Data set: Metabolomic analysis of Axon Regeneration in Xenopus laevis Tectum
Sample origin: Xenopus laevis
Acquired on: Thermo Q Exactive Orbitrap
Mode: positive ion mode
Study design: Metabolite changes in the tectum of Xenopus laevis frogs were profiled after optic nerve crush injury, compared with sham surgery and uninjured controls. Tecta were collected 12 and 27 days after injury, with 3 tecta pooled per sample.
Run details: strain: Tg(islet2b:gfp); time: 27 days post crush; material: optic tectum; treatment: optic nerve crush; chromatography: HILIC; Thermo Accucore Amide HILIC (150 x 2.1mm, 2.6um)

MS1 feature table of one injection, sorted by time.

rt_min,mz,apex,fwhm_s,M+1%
2.05,132.101,1.5e5,4,-
2.05,158.153,1.5e5,5,-
2.05,368.423,1.4e5,4,20
2.07,564.356,1.2e6,5,27
2.07,353.144,1.1e6,4,30
2.07,620.434,1.0e6,4,34
2.07,608.382,9.9e5,4,31
2.07,576.408,9.7e5,5,25
2.07,532.382,9.3e5,5,31
2.07,654.395,9.0e5,4,28
2.07,86.097,8.3e5,4,-
2.07,610.369,7.2e5,5,37
2.07,664.460,6.6e5,4,46
2.07,698.421,6.0e5,4,23
2.07,652.408,4.8e5,4,29
2.07,522.317,4.8e5,5,35
2.07,393.207,4.4e5,4,18
2.07,742.447,3.3e5,4,-
2.07,437.234,3.1e5,4,33
2.07,481.260,3.0e5,4,26
2.07,264.091,2.8e5,3,-
2.07,79.990,2.7e5,6,-
2.07,372.257,2.6e5,5,11
2.07,196.205,2.6e5,5,-
2.07,752.512,2.3e5,4,24
2.07,525.286,2.3e5,4,31
2.07,416.283,1.9e5,5,28
2.07,786.473,1.8e5,5,47
2.07,512.413,1.7e5,4,-
2.07,569.312,1.7e5,4,-
2.07,537.337,1.6e5,5,31
2.07,460.309,1.6e5,4,-
2.07,614.481,1.4e5,4,34
2.18,654.395,1.2e6,7,-
2.18,321.130,1.1e6,3,-
2.18,296.294,1.1e6,3,-
2.18,69.045,9.8e5,3,-
2.18,208.117,9.5e5,3,-
2.18,314.304,9.4e5,3,-
2.18,212.148,9.2e5,5,-
2.18,453.208,8.0e5,6,-
2.18,81.045,7.8e5,3,-
2.18,139.123,7.8e5,7,-
2.18,240.180,7.7e5,5,-
2.18,141.138,7.6e5,6,-
2.18,270.278,7.6e5,6,-
2.18,277.113,7.6e5,6,17
2.18,180.058,7.4e5,3,-
2.18,444.330,7.4e5,6,-
2.18,95.061,7.4e5,3,-
2.18,348.325,7.1e5,8,29
2.18,75.100,7.1e5,3,-
2.18,111.092,6.9e5,3,-
2.18,87.100,6.9e5,3,-
2.18,631.298,6.7e5,5,-
2.18,123.079,6.7e5,3,-
2.18,130.159,6.7e5,5,-
2.18,118.122,6.5e5,8,-
2.18,116.107,6.4e5,3,-
2.18,437.234,6.1e5,4,-
2.18,133.076,6.0e5,3,-
2.18,132.003,6.0e5,6,-
2.18,313.320,6.0e5,6,-
2.18,334.336,5.9e5,6,-
2.18,641.364,5.9e5,5,-
2.18,87.092,5.9e5,5,-
2.18,368.424,5.9e5,3,-
2.18,271.273,5.7e5,3,-
2.18,433.282,5.5e5,4,-
2.18,568.340,5.4e5,4,-
2.18,393.284,5.4e5,3,-
2.18,196.205,5.3e5,4,-
2.18,543.247,5.3e5,3,-
2.18,153.138,5.3e5,6,-
2.18,242.283,5.3e5,6,-
2.18,338.259,5.3e5,6,-
2.18,233.078,5.3e5,9,-
2.18,100.112,5.3e5,5,-
2.18,366.291,5.2e5,6,30
2.18,421.316,5.1e5,8,-
2.18,313.197,5.1e5,3,-
2.18,239.148,4.9e5,6,-
2.18,342.335,4.9e5,3,-
2.18,388.392,4.9e5,6,-
2.18,541.260,4.9e5,3,-
2.18,302.283,4.8e5,3,-
2.18,121.016,4.7e5,3,-
2.18,509.286,4.6e5,3,-
2.18,372.258,4.5e5,5,11
2.18,119.118,4.4e5,3,-
2.18,258.278,4.4e5,8,-
2.18,331.208,4.3e5,5,-
2.18,251.184,4.3e5,3,-
2.18,285.289,4.1e5,6,-
2.18,172.169,4.0e5,3,-
2.18,585.286,4.0e5,6,-
2.18,186.185,3.9e5,9,-
2.18,719.350,3.9e5,6,-
2.18,91.054,3.9e5,6,-
2.18,280.299,3.8e5,4,-
2.18,182.190,3.8e5,7,-
2.18,264.091,3.7e5,6,-
2.18,374.340,3.7e5,3,-
2.18,272.294,3.6e5,8,-
2.18,472.361,3.6e5,6,-
2.18,242.247,3.6e5,6,-
2.18,786.473,3.6e5,5,38
2.18,416.284,3.6e5,4,-
2.18,462.348,3.5e5,3,-
2.18,523.320,3.4e5,6,-
2.18,200.200,3.4e5,9,-
2.18,434.265,3.3e5,7,-
2.18,114.128,3.3e5,7,-
2.18,482.403,3.3e5,4,9
2.18,148.096,3.3e5,6,-
2.18,144.982,3.2e5,3,-
2.18,327.380,3.2e5,6,-
2.18,254.283,3.2e5,3,-
2.18,268.211,3.2e5,3,-
2.18,139.050,3.2e5,4,-
2.18,127.123,3.1e5,3,-
2.18,699.424,3.1e5,7,-
2.18,312.361,3.0e5,3,-
2.18,625.390,3.0e5,7,-
2.18,480.288,2.9e5,8,-
2.18,545.244,2.8e5,4,-
2.18,255.156,2.8e5,3,-
2.18,81.988,2.8e5,6,-
2.18,729.416,2.7e5,8,-
2.18,330.226,2.7e5,4,-
2.18,97.076,2.6e5,3,-
2.18,460.267,2.6e5,8,-
2.18,332.270,2.6e5,5,-
2.18,214.216,2.6e5,8,-
2.18,709.490,2.5e5,7,-
2.18,400.304,2.5e5,6,-
2.18,129.138,2.4e5,7,-
2.18,468.388,2.4e5,3,-
2.18,656.391,2.3e5,7,-
2.18,506.323,2.3e5,3,19
2.18,494.315,2.3e5,3,-
2.18,220.090,2.3e5,6,-
2.18,570.455,2.2e5,7,-
2.18,101.107,2.2e5,5,-
2.18,479.295,2.2e5,7,-
2.18,296.242,2.2e5,8,-
2.18,796.538,2.1e5,4,-
2.18,633.295,2.1e5,6,-
2.18,334.286,2.1e5,3,-
2.18,438.377,2.0e5,3,-
2.18,773.441,2.0e5,8,-
2.18,146.980,1.9e5,4,-
2.18,428.335,1.9e5,3,-
2.18,94.065,1.8e5,3,-
2.18,556.440,1.8e5,4,-
2.18,753.516,1.8e5,4,-
2.18,122.096,1.8e5,6,-
2.18,350.185,1.7e5,9,-
2.18,485.243,1.6e5,6,-
2.18,222.169,1.6e5,3,-
2.18,669.415,1.6e5,4,-
2.18,229.271,1.6e5,5,-
2.18,430.242,1.6e5,4,-
2.18,454.372,1.6e5,4,-
2.18,512.414,1.5e5,3,-
2.18,743.450,1.5e5,4,-
2.18,538.341,1.5e5,3,-
2.18,286.309,1.5e5,4,-
2.18,474.289,1.4e5,3,-
2.18,340.257,1.4e5,7,-
2.18,560.413,1.4e5,4,-
2.19,462.240,1.6e5,6,-
2.23,365.156,1.2e6,6,-
2.23,312.288,1.2e6,6,-
2.23,652.409,1.1e6,6,35
2.23,409.182,1.1e6,6,-
2.23,698.421,1.0e6,6,-
2.23,664.461,1.0e6,6,39
2.23,277.104,1.0e6,8,-
2.23,393.208,1.0e6,6,-
2.23,597.338,1.0e6,6,33
2.23,328.232,1.0e6,6,-
2.23,177.088,9.4e5,4,-
2.23,284.338,8.8e5,8,-
2.23,478.291,8.6e5,6,-
2.23,742.448,8.4e5,4,-
2.23,198.097,8.2e5,8,-
2.23,553.311,8.0e5,8,32
2.23,493.312,8.0e5,6,-
2.23,708.486,7.9e5,6,-
2.23,195.122,7.9e5,8,-
2.23,587.272,7.8e5,6,-
2.23,132.102,7.0e5,6,-
2.23,611.373,7.0e5,6,-
2.23,621.438,6.9e5,6,30
2.23,449.285,6.9e5,4,-
2.23,524.314,6.3e5,4,-
2.23,612.366,6.2e5,6,28
2.23,215.125,5.7e5,8,-
2.23,567.346,5.5e5,6,-
2.23,228.231,5.5e5,4,-
2.23,675.324,5.4e5,8,-
2.23,71.082,5.4e5,6,-
2.23,481.260,5.3e5,6,-
2.23,299.305,5.2e5,8,-
2.23,497.234,5.2e5,8,-
2.23,537.337,5.1e5,6,-
2.23,527.272,5.1e5,6,-
2.23,499.220,5.0e5,6,-
2.23,696.434,4.9e5,4,-
2.23,685.390,4.8e5,8,-
2.23,203.175,4.8e5,8,-
2.23,483.246,4.7e5,8,-
2.23,371.091,4.6e5,6,-
2.23,330.314,4.6e5,8,-
2.23,581.364,4.6e5,4,7
2.23,195.149,4.6e5,8,-
2.23,308.242,4.6e5,8,-
2.23,270.314,4.6e5,8,-
2.23,763.375,4.5e5,6,-
2.23,655.398,4.5e5,6,-
2.23,629.311,4.5e5,4,-
2.23,158.153,4.4e5,8,-
2.23,301.204,4.3e5,6,-
2.23,173.078,4.2e5,6,-
2.23,87.706,4.2e5,6,-
2.23,87.707,4.1e5,4,-
2.23,632.302,4.1e5,7,-
2.23,146.018,4.1e5,8,-
2.23,147.120,3.9e5,10,-
2.23,589.269,3.9e5,6,-
2.23,752.512,3.9e5,6,-
2.23,328.320,3.8e5,6,-
2.23,414.214,3.7e5,7,-
2.23,338.148,3.7e5,6,-
2.23,121.974,3.6e5,8,-
2.23,700.418,3.5e5,6,-
2.23,114.111,3.5e5,8,-
2.23,686.392,3.5e5,4,-
2.23,387.085,3.2e5,8,-
2.23,642.367,3.1e5,5,-
2.23,569.312,3.1e5,6,-
2.23,119.085,3.1e5,6,-
2.23,173.107,3.1e5,9,-
2.23,405.259,2.9e5,8,-
2.23,613.338,2.9e5,4,-
2.23,615.324,2.9e5,6,-
2.23,115.123,2.9e5,6,-
2.23,516.388,2.8e5,6,10
2.23,252.143,2.8e5,6,-
2.23,673.338,2.8e5,5,-
2.23,465.259,2.8e5,9,-
2.23,240.966,2.8e5,7,-
2.23,525.286,2.7e5,6,-
2.23,159.112,2.7e5,8,-
2.23,276.268,2.7e5,6,-
2.23,789.384,2.7e5,6,-
2.23,677.322,2.7e5,4,-
2.23,483.163,2.7e5,8,-
2.23,550.348,2.6e5,6,-
2.23,526.429,2.6e5,8,-
2.23,398.240,2.6e5,7,-
2.23,336.273,2.6e5,8,-
2.23,529.270,2.6e5,8,-
2.23,230.247,2.6e5,6,-
2.23,445.333,2.5e5,6,-
2.23,449.347,2.5e5,8,-
2.23,425.285,2.5e5,8,-
2.23,342.100,2.4e5,8,-
2.23,298.345,2.4e5,6,-
2.23,297.297,2.3e5,8,-
2.23,495.088,2.3e5,8,-
2.23,394.351,2.3e5,6,-
2.23,414.146,2.3e5,8,-
2.23,250.200,2.2e5,8,-
2.23,389.395,2.2e5,6,-
2.23,657.394,2.2e5,6,-
2.23,316.320,2.1e5,9,-
2.23,604.352,2.1e5,8,-
2.23,424.361,2.1e5,8,-
2.23,439.220,2.1e5,8,-
2.23,614.481,2.1e5,8,-
2.23,462.296,2.1e5,8,-
2.23,90.977,2.0e5,10,-
2.23,487.358,2.0e5,8,-
2.23,571.298,2.0e5,6,-
2.23,286.273,2.0e5,10,-
2.23,840.563,1.9e5,6,-
2.23,176.139,1.9e5,10,-
2.23,337.245,1.8e5,8,-
2.23,321.297,1.8e5,8,-
2.23,87.708,1.8e5,6,-
2.23,314.323,1.7e5,6,-
2.23,460.310,1.7e5,6,-
2.23,243.287,1.6e5,6,-
2.23,102.055,1.5e5,6,-
2.26,81.045,1.5e5,6,-
2.28,87.704,2.2e5,9,-
2.28,87.702,1.7e5,6,-
2.28,87.708,1.7e5,6,-
2.44,95.061,5.9e5,4,-
2.44,87.092,5.2e5,3,-
2.44,69.045,2.8e5,3,-
2.44,81.988,1.5e5,5,-
2.45,522.317,1.2e6,3,29
2.45,654.395,1.2e6,4,39
2.45,349.182,1.1e6,3,21
2.45,328.232,1.0e6,4,12
2.45,608.383,1.0e6,4,17
2.45,196.205,9.8e5,4,13
2.45,698.421,9.5e5,4,24
2.45,240.180,9.2e5,4,-
2.45,102.128,8.9e5,4,-
2.45,348.325,8.6e5,3,-
2.45,708.487,8.4e5,4,30
2.45,130.159,8.3e5,4,-
2.45,318.278,8.2e5,3,-
2.45,314.304,8.2e5,3,-
2.45,198.097,8.0e5,4,-
2.45,180.058,8.0e5,4,-
2.45,444.330,7.9e5,4,-
2.45,365.156,7.9e5,3,-
2.45,437.234,7.9e5,4,-
2.45,493.312,7.6e5,3,-
2.45,118.122,7.5e5,3,-
2.45,272.257,7.3e5,4,-
2.45,282.190,7.3e5,5,-
2.45,409.182,7.3e5,3,-
2.45,270.314,7.2e5,3,28
2.45,652.409,7.2e5,4,25
2.45,421.315,7.0e5,3,-
2.45,111.092,7.0e5,4,-
2.45,212.148,6.9e5,4,-
2.45,366.291,6.8e5,3,18
2.45,374.340,6.8e5,3,-
2.45,462.347,6.8e5,3,26
2.45,393.208,6.7e5,3,-
2.45,312.288,6.7e5,4,-
2.45,308.242,6.6e5,4,-
2.45,75.100,6.6e5,3,-
2.45,313.320,6.6e5,4,-
2.45,195.122,6.5e5,3,-
2.45,388.392,6.5e5,3,-
2.45,478.291,6.3e5,4,34
2.45,239.148,6.2e5,4,-
2.45,696.435,5.9e5,4,23
2.45,277.113,5.9e5,4,-
2.45,153.138,5.8e5,4,-
2.45,742.447,5.7e5,4,27
2.45,453.208,5.7e5,3,-
2.45,296.293,5.6e5,4,-
2.45,91.054,5.6e5,3,-
2.45,208.117,5.6e5,4,-
2.45,340.392,5.6e5,4,-
2.45,215.125,5.4e5,4,-
2.45,100.112,5.3e5,3,-
2.45,312.361,5.3e5,4,-
2.45,81.045,5.3e5,3,-
2.45,242.283,5.1e5,3,5
2.45,482.403,5.1e5,4,-
2.45,321.130,5.0e5,3,-
2.45,251.184,4.8e5,4,-
2.45,449.285,4.8e5,3,-
2.45,372.258,4.6e5,4,-
2.45,268.211,4.6e5,4,-
2.45,114.128,4.6e5,4,-
2.45,115.123,4.4e5,4,-
2.45,271.273,4.4e5,3,-
2.45,537.337,4.4e5,3,-
2.45,313.197,4.4e5,4,-
2.45,222.169,4.4e5,5,-
2.45,296.242,4.4e5,6,-
2.45,285.289,4.4e5,3,-
2.45,597.337,4.3e5,3,-
2.45,220.089,4.2e5,4,-
2.45,553.311,4.2e5,3,-
2.45,127.123,4.1e5,5,-
2.45,177.088,4.1e5,4,-
2.45,133.076,4.1e5,3,-
2.45,460.267,4.1e5,7,-
2.45,483.246,4.1e5,4,-
2.45,752.513,4.1e5,4,-
2.45,581.363,4.0e5,3,49
2.45,71.082,4.0e5,4,-
2.45,158.153,3.9e5,3,-
2.45,641.363,3.9e5,3,-
2.45,526.429,3.8e5,4,-
2.45,497.234,3.8e5,3,-
2.45,631.298,3.8e5,4,48
2.45,338.259,3.6e5,3,-
2.45,786.473,3.6e5,4,63
2.45,277.104,3.6e5,4,-
2.45,587.272,3.5e5,4,-
2.45,425.285,3.5e5,8,-
2.45,481.260,3.4e5,4,-
2.45,393.284,3.4e5,3,-
2.45,483.163,3.4e5,6,-
2.45,155.154,3.3e5,5,-
2.45,376.356,3.3e5,6,-
2.45,498.398,3.2e5,5,-
